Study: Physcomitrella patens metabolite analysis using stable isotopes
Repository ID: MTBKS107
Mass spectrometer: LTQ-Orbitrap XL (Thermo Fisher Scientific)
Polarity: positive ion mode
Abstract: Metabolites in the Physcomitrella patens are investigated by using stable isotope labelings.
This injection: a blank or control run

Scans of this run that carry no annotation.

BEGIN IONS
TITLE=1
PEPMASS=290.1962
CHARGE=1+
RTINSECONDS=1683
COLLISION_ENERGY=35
121.1475 20
124.1073 12
127.1295 22
147.0584 11
169.1420 13
171.1287 24
178.0314 9
185.1220 19
209.1312 14
216.1360 11
226.1975 33
227.0294 65
245.0083 68
248.9284 100
255.0328 13
266.8305 19
272.1373 88
273.1126 26
END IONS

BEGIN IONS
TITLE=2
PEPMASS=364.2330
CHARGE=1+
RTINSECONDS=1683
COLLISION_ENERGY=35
114.8860 23
123.1179 22
139.1702 32
143.0043 17
169.1223 15
184.8029 17
223.0391 17
232.9527 40
240.9016 20
251.1810 32
282.9516 57
300.9357 65
318.0921 32
319.0879 100
322.8866 52
328.1589 19
346.0695 90
346.7679 19
END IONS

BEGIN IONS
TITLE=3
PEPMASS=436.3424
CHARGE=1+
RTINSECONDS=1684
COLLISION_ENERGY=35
354.6765 5
355.3416 21
373.1255 14
390.4337 19
391.1670 100
418.0012 14
END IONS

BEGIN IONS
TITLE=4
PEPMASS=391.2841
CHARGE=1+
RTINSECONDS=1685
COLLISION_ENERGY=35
149.0352 100
150.0645 3
166.9682 27
260.0034 9
260.8490 11
279.0226 25
309.1519 5
311.0916 4
327.0829 14
328.0543 5
328.9781 6
344.9864 10
346.0958 4
347.0117 7
350.0405 3
371.8904 9
373.0451 6
374.2119 3
END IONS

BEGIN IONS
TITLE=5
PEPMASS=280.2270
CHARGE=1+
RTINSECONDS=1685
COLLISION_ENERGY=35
219.2113 36
235.1204 4
238.8670 4
249.1204 6
265.2163 100
END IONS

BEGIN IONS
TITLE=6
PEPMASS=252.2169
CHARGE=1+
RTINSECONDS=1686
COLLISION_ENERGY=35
207.1289 100
211.1759 12
229.0397 3
234.1556 8
END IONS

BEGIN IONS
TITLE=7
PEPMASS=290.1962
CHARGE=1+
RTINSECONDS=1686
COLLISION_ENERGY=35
127.0850 17
171.0889 70
172.1830 24
185.0911 11
187.1330 15
207.8356 12
209.2552 13
215.1477 12
216.2568 11
227.1766 100
243.8279 16
245.1682 56
246.9165 36
248.1866 20
249.0147 59
255.1461 24
272.0779 72
272.9250 92
END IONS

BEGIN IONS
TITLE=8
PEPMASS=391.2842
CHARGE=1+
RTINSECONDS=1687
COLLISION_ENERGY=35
149.0957 100
167.0667 24
278.9439 36
298.1572 4
299.0001 3
309.3427 7
327.0399 16
328.0350 5
329.1355 5
345.1507 6
347.0818 5
348.9758 3
350.0060 5
371.9355 4
373.0345 9
374.1246 4
END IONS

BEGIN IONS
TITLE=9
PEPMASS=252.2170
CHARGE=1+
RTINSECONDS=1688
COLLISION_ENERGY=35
207.2106 100
211.0528 12
228.9605 4
234.0737 9
236.1748 3
END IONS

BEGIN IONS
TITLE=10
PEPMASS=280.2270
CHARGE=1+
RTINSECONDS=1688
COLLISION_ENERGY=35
205.9761 3
219.2296 12
234.9877 3
249.1362 7
265.1479 100
END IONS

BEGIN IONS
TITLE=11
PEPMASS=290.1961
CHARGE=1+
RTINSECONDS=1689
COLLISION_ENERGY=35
107.0877 7
163.1199 8
170.9069 18
172.1387 18
227.2381 42
232.2249 14
244.8690 49
248.0231 7
249.0211 100
254.2972 19
255.0519 18
260.2953 8
262.1335 16
272.0474 32
272.9662 63
275.1097 14
276.3073 8
280.7313 6
END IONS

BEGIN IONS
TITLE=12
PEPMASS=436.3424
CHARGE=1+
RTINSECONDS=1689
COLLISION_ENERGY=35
355.2169 20
373.3007 7
389.8117 6
391.0163 100
391.7071 3
394.8687 3
417.7597 4
END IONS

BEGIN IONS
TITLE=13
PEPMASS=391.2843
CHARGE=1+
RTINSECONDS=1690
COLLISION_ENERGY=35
149.0363 100
150.0738 6
166.9748 21
260.0840 8
260.7438 7
278.9333 43
297.9132 4
298.9579 5
308.9828 5
327.0898 17
328.2139 5
329.1739 6
344.9440 11
346.0524 6
347.1606 5
372.0862 4
373.0865 6
374.0602 5
END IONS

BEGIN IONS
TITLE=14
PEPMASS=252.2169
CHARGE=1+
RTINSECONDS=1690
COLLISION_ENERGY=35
176.0599 3
194.0468 3
207.0706 100
210.9553 21
234.1198 16
235.9176 5
END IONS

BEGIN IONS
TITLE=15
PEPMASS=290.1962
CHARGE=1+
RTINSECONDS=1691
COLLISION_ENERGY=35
127.0464 33
147.1558 12
156.1784 7
171.1952 30
172.1940 19
208.7586 8
215.8852 13
226.8749 96
244.2524 36
245.1754 34
246.9767 9
249.0383 70
253.1732 7
255.1356 9
266.8894 34
272.1260 100
273.0735 66
281.0275 9
END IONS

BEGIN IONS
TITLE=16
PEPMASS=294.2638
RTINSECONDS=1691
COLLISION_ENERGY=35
181.0129 5
230.9528 7
249.1519 100
253.0759 6
276.0613 14
277.1431 7
END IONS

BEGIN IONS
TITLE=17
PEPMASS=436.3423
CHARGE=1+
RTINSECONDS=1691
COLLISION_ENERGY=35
279.0934 3
355.2117 20
372.4494 5
373.0798 14
390.9751 100
418.0710 17
END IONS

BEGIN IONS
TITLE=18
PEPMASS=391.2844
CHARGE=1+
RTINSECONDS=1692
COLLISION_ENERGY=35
149.0036 100
150.1354 5
166.9886 22
278.9391 42
291.1405 4
297.0201 4
297.9120 5
298.9694 5
309.0352 10
327.0573 22
328.1703 4
329.1219 5
344.8087 16
346.0982 5
347.0947 7
349.2191 4
372.2217 5
373.1613 7
END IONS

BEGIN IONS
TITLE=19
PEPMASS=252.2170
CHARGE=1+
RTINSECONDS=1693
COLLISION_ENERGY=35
207.1603 100
211.0709 7
229.0133 4
234.0463 20
240.8330 5
243.2771 3
END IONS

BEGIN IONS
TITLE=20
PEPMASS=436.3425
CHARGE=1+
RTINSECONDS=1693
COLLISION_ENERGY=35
355.1933 29
372.9802 16
390.3619 6
391.0081 100
394.9404 3
418.1403 8
419.0555 5
END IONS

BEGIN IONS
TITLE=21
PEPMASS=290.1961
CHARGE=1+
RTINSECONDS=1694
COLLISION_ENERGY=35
127.0870 14
131.0655 18
137.1595 7
166.8327 6
169.2196 14
171.0491 40
216.0192 11
226.9759 100
230.2378 9
231.1031 10
245.1232 42
246.0535 8
247.0305 7
248.9397 71
249.9858 7
266.9124 9
271.9858 37
273.0579 41
END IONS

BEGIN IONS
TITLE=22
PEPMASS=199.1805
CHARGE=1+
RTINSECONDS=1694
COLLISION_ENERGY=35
74.0279 61
100.0618 20
117.0904 6
139.1527 4
153.0614 5
157.9552 100
162.9890 3
181.0034 23
END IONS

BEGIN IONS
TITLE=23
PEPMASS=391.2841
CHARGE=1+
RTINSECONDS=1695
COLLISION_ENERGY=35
149.0568 100
166.9478 26
279.0488 31
297.1417 4
298.1235 3
299.0282 3
309.1668 7
310.2711 3
327.0103 19
328.0595 6
344.9370 13
345.9836 3
346.9822 4
349.9819 3
372.1071 8
373.0936 6
374.1340 4
END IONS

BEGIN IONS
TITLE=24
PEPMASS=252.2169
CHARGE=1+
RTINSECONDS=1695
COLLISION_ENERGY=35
207.1494 100
210.9796 13
231.7859 5
234.1152 6
236.0676 3
END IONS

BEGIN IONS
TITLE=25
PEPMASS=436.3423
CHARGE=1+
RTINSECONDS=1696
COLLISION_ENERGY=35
355.0954 22
372.8033 17
390.1591 9
390.9933 100
418.4417 5
END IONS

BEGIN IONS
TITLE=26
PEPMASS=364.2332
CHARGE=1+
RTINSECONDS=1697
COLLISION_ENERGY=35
113.0708 19
123.1064 42
137.1485 18
169.2113 36
183.1023 27
203.1772 9
251.2644 52
255.1719 14
281.0264 16
282.9878 10
300.7127 52
318.9484 100
319.9776 11
322.7328 20
332.2944 17
336.3735 8
337.3390 8
346.3610 56
END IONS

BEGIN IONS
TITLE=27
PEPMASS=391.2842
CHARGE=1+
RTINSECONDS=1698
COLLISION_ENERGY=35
123.0571 4
149.0244 100
150.1080 4
167.0899 21
278.9072 43
298.0551 4
299.0775 4
309.1016 7
326.9063 16
328.0369 3
329.0587 5
344.3553 3
345.0352 12
346.9870 6
353.9181 4
355.1831 3
372.3595 8
373.0580 5
END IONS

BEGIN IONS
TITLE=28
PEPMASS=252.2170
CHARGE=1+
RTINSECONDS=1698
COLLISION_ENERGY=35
207.1453 100
211.0861 9
234.1764 23
237.0733 3
END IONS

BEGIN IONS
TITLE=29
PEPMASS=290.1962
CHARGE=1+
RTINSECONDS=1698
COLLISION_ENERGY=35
112.9522 8
138.0762 7
169.1867 23
170.9989 9
172.1719 22
180.2019 9
201.8498 9
205.9156 12
209.1481 11
225.9582 17
226.9939 100
244.0429 18
245.1053 42
246.0488 17
248.8465 97
255.1148 10
272.2557 51
273.0551 27
END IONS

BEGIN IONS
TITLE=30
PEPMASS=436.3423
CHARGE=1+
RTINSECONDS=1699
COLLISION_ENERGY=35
355.1942 23
372.9060 19
391.0164 100
417.7429 4
418.4619 5
END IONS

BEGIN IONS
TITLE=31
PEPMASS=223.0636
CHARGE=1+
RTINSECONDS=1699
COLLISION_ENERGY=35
184.0261 11
207.1554 5
208.1605 3
209.0774 100
211.0241 10
END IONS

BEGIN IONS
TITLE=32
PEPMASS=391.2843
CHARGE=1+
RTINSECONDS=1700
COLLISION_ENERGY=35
149.0294 100
167.0565 24
278.9553 36
298.0445 3
309.1488 7
327.0333 20
328.1476 4
329.1277 6
344.9698 11
346.0809 4
347.2257 8
348.8390 4
349.9558 4
372.1738 6
373.0520 9
374.0856 4
END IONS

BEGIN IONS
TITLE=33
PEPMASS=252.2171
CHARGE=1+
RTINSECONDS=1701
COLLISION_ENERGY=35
118.0959 4
196.1178 4
207.1035 100
210.9141 11
234.0676 18
235.0725 4
236.0543 6
END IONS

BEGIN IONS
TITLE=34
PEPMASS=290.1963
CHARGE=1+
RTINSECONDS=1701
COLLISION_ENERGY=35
126.9575 22
148.1852 11
167.2041 9
169.0897 6
171.0739 21
172.0515 16
196.2490 12
225.1739 9
226.8679 100
245.1967 26
248.1854 26
248.9301 54
257.0430 6
263.3248 7
266.8768 18
270.1521 6
272.2185 60
273.0564 38
END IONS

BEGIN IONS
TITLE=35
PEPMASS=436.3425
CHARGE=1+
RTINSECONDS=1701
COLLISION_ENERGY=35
278.8814 5
355.2094 17
373.0092 16
390.3799 8
391.0029 100
394.9527 6
418.2105 10
END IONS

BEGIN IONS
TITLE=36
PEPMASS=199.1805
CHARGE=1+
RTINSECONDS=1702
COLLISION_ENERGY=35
74.0928 64
100.0978 20
153.1038 3
157.9869 100
170.9874 3
189.9443 4
END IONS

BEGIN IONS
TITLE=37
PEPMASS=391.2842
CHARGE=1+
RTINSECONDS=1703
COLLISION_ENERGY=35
149.0317 100
167.0582 24
260.2495 14
261.0354 7
278.8930 43
280.0624 3
297.9640 4
299.0375 7
309.1255 7
326.9419 21
329.0842 4
344.9116 11
346.2772 5
347.1432 8
350.9205 3
372.2204 10
373.2763 9
END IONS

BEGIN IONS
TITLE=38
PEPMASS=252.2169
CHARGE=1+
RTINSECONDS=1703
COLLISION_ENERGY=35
207.1684 100
210.0617 5
211.0894 14
234.0616 8
235.0500 5
236.9599 4
END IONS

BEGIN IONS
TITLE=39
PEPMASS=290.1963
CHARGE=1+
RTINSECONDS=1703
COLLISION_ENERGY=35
161.1974 19
169.1274 32
171.1081 60
172.1507 49
185.1886 30
188.1500 15
202.1630 15
208.8590 25
211.8178 21
227.2016 50
230.7835 17
245.2579 51
249.0387 100
254.2341 16
255.1606 30
266.8625 24
272.0858 90
273.0561 77
END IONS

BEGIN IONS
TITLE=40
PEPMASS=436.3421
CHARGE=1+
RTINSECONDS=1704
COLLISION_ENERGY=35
355.1398 19
373.1227 17
389.6956 3
390.9488 100
394.8491 3
418.1001 9
418.8893 4
END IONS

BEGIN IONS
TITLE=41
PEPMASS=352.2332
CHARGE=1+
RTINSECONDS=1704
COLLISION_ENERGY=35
101.0771 10
113.0964 15
115.0969 8
130.9920 22
136.9530 7
250.1815 7
258.0438 10
270.8003 19
277.8568 9
288.2498 19
288.9897 91
306.9486 18
310.0168 10
311.1497 20
316.2013 11
329.6880 8
334.2018 100
335.2103 23
END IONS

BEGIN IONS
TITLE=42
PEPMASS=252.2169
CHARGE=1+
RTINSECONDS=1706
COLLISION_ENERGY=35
166.8843 3
207.0991 100
211.1424 9
216.1407 5
228.8435 6
234.1587 19
235.2714 4
250.0199 5
END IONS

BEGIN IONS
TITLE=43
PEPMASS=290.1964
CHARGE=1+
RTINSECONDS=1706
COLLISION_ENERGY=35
171.1079 16
173.1266 17
179.2319 9
207.2656 12
214.8640 10
226.1418 19
227.1618 65
230.1557 11
231.0520 6
233.1949 6
244.0101 28
244.9626 68
248.9007 80
255.2669 11
262.1194 8
267.0991 24
272.2357 100
273.1576 16
END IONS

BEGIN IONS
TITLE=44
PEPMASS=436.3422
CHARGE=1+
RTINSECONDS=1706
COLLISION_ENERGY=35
148.9641 3
337.0881 3
355.2264 17
373.2506 11
391.0808 100
394.9430 4
418.1516 9
END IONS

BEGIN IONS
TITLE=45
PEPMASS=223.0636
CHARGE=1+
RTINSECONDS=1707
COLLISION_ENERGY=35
184.0782 8
207.2219 5
209.0599 100
211.1088 11
END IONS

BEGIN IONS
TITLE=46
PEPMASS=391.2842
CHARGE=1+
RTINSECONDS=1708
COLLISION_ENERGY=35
123.1303 4
149.0557 100
150.0929 4
167.0178 22
278.9677 37
279.9837 3
299.0768 5
308.9495 5
327.0904 15
327.9979 5
329.1642 4
345.1850 8
347.1874 8
349.0450 3
349.9520 5
371.9174 5
373.0587 8
374.1262 5
END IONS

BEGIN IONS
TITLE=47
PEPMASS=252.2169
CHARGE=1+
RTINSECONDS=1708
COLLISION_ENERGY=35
117.0838 3
192.1402 5
207.1893 100
210.0714 4
211.1273 20
221.1862 4
231.8870 5
234.1762 16
236.0497 4
END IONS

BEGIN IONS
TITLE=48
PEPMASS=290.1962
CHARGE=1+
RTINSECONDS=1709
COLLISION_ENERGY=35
125.1420 8
127.1520 11
169.1764 5
171.0411 17
185.1153 11
188.0532 7
226.9424 100
243.9685 19
245.1142 37
248.2597 7
249.0573 44
255.2819 18
263.2476 7
266.7155 4
269.2445 8
272.3224 36
272.9914 24
276.8707 6
END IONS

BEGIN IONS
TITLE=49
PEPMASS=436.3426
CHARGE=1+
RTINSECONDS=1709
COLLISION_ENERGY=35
272.9468 3
281.1683 3
320.9164 3
355.2828 26
372.2455 4
372.8927 19
391.1517 100
395.1086 7
418.1916 11
END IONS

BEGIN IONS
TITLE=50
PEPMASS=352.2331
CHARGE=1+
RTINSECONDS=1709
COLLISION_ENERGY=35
113.0831 43
114.9470 7
122.9600 6
131.0746 7
135.1276 11
170.9886 6
270.8767 15
282.3291 7
289.0563 71
305.9267 15
306.8793 25
310.0365 8
310.9848 39
311.7821 10
324.0052 14
334.1814 100
335.2820 29
337.1974 7
END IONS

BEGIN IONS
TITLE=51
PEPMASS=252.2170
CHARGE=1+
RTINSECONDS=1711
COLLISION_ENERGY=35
207.1629 100
209.9893 3
211.0664 15
234.1624 18
END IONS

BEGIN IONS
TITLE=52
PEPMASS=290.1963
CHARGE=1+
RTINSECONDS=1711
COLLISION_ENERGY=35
127.1491 15
130.9223 6
135.1770 19
169.1459 7
170.9735 32
185.1205 14
227.0890 92
230.9136 17
234.2354 7
244.9106 74
247.1623 8
248.9340 65
249.9303 19
253.9720 11
255.1217 21
272.0912 100
272.9252 34
280.8494 10
END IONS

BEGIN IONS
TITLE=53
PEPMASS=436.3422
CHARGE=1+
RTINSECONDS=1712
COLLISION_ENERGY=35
307.0927 3
355.1615 26
373.2867 14
390.1544 4
390.9792 100
394.8597 4
418.1810 11
END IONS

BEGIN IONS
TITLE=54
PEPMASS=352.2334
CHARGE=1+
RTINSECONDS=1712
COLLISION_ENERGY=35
112.9814 20
114.9972 15
123.0017 28
130.9232 12
139.1050 9
151.1568 9
179.1126 14
271.0652 15
278.0458 25
279.0154 10
289.0960 63
305.3597 11
310.8446 33
319.1364 9
329.0897 12
334.1285 100
334.7412 10
335.4164 16
END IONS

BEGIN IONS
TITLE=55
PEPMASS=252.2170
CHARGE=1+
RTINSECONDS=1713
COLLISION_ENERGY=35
207.0883 100
211.2693 15
229.0443 6
234.1936 10
235.9035 4
END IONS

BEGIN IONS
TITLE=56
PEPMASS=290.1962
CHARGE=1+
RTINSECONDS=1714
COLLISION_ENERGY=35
113.1212 12
134.9044 8
170.9087 25
172.0673 8
184.7786 25
188.2019 13
226.9538 100
244.1212 16
245.1558 72
249.0276 59
254.1182 14
260.2517 9
267.0450 14
272.2457 88
273.1002 31
273.9340 18
274.9886 14
281.2859 25
END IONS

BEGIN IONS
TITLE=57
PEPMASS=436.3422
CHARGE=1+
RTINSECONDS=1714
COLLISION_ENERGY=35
337.3191 5
355.1740 27
372.7838 10
373.4248 8
390.4062 17
391.0772 100
418.0384 12
426.9301 5
END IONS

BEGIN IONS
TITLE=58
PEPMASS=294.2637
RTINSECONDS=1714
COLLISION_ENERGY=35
230.7733 11
249.1236 100
252.8593 5
253.8651 4
276.1959 15
END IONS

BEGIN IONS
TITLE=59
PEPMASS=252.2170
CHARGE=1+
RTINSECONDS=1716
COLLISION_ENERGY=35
176.1892 4
207.0864 100
211.1290 16
234.1534 16
235.8178 5
END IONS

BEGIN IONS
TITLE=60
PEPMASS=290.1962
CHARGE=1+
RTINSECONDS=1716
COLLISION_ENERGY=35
127.1287 11
130.9409 9
140.9835 9
169.0715 14
184.9577 17
188.0228 8
200.0623 8
209.1459 14
227.1678 31
244.1864 41
245.0254 34
247.0863 10
249.0303 76
253.7526 14
262.3074 26
266.7509 8
272.0557 100
272.9686 49
END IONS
